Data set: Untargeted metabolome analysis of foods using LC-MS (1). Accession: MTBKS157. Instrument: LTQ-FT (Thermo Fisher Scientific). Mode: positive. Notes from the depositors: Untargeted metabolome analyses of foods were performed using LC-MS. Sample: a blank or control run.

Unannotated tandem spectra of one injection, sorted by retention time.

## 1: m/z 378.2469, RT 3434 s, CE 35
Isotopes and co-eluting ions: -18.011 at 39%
1) add_peak(154.918, 9)
2) add_peak(164.957, 10)
3) add_peak(255.292, 29)
4) add_peak(277.094, 14)
5) add_peak(288.923, 55)
6) add_peak(315.280, 17)
7) add_peak(329.065, 24)
8) add_peak(336.911, 9)
9) add_peak(343.156, 45)
10) add_peak(350.217, 10)
11) add_peak(359.239, 15)
12) add_peak(360.351, 100)
13) add_peak(361.074, 42)
14) add_peak(363.431, 12)

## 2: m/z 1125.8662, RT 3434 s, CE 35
1) add_peak(632.483, 100)

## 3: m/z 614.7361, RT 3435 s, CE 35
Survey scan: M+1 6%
1) add_peak(319.244, 51)
2) add_peak(524.424, 100)
3) add_peak(569.086, 61)
4) add_peak(596.411, 49)

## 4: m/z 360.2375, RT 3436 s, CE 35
1) add_peak(150.923, 8)
2) add_peak(169.112, 9)
3) add_peak(181.217, 20)
4) add_peak(215.117, 7)
5) add_peak(249.244, 17)
6) add_peak(271.165, 19)
7) add_peak(289.170, 32)
8) add_peak(310.901, 55)
9) add_peak(318.867, 12)
10) add_peak(324.359, 14)
11) add_peak(325.091, 34)
12) add_peak(342.396, 85)
13) add_peak(343.117, 100)
14) add_peak(351.340, 9)

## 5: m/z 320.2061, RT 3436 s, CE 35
1) add_peak(112.953, 14)
2) add_peak(123.027, 32)
3) add_peak(168.854, 41)
4) add_peak(185.113, 14)
5) add_peak(196.836, 11)
6) add_peak(207.100, 64)
7) add_peak(211.038, 30)
8) add_peak(223.046, 26)
9) add_peak(231.086, 39)
10) add_peak(242.980, 29)
11) add_peak(257.148, 32)
12) add_peak(271.231, 54)
13) add_peak(278.859, 100)
14) add_peak(284.835, 84)

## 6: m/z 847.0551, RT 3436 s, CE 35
1) add_peak(420.018, 15)
2) add_peak(446.118, 24)
3) add_peak(594.738, 14)
4) add_peak(661.974, 16)
5) add_peak(698.311, 37)
6) add_peak(810.775, 61)
7) add_peak(817.607, 27)
8) add_peak(828.334, 13)
9) add_peak(832.801, 100)

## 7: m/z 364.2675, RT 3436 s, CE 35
1) add_peak(199.188, 57)
2) add_peak(315.231, 28)
3) add_peak(328.448, 100)
4) add_peak(346.136, 16)

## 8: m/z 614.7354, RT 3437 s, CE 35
1) add_peak(316.222, 11)
2) add_peak(399.192, 16)
3) add_peak(482.164, 15)
4) add_peak(525.769, 60)
5) add_peak(529.805, 29)
6) add_peak(551.056, 16)
7) add_peak(561.009, 40)
8) add_peak(570.306, 15)
9) add_peak(580.276, 38)
10) add_peak(582.897, 23)
11) add_peak(592.883, 15)
12) add_peak(596.122, 11)
13) add_peak(606.090, 100)

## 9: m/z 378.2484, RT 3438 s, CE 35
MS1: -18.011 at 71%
1) add_peak(215.025, 19)
2) add_peak(229.184, 34)
3) add_peak(231.238, 55)
4) add_peak(290.154, 41)
5) add_peak(304.272, 69)
6) add_peak(317.286, 52)
7) add_peak(319.218, 25)
8) add_peak(325.304, 28)
9) add_peak(329.312, 61)
10) add_peak(336.181, 22)
11) add_peak(343.395, 100)
12) add_peak(359.396, 47)
13) add_peak(360.164, 58)
14) add_peak(360.910, 90)

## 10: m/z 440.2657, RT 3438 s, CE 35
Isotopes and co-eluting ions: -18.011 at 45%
1) add_peak(170.886, 36)
2) add_peak(241.188, 74)
3) add_peak(307.051, 33)
4) add_peak(386.235, 40)
5) add_peak(397.952, 62)
6) add_peak(404.038, 100)
7) add_peak(404.876, 58)

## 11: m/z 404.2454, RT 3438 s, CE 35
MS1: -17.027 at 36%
1) add_peak(240.122, 10)
2) add_peak(298.727, 21)
3) add_peak(330.159, 11)
4) add_peak(337.387, 38)
5) add_peak(341.041, 40)
6) add_peak(342.359, 17)
7) add_peak(350.902, 16)
8) add_peak(355.223, 89)
9) add_peak(369.242, 100)
10) add_peak(373.398, 16)
11) add_peak(374.156, 8)
12) add_peak(375.918, 8)
13) add_peak(386.287, 20)
14) add_peak(387.156, 30)

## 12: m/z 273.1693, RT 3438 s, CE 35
1) add_peak(123.078, 12)
2) add_peak(134.968, 12)
3) add_peak(149.056, 18)
4) add_peak(151.059, 12)
5) add_peak(171.211, 16)
6) add_peak(199.219, 12)
7) add_peak(206.005, 16)
8) add_peak(226.752, 13)
9) add_peak(232.029, 29)
10) add_peak(237.065, 13)
11) add_peak(241.300, 31)
12) add_peak(252.857, 12)
13) add_peak(254.719, 100)
14) add_peak(257.973, 14)
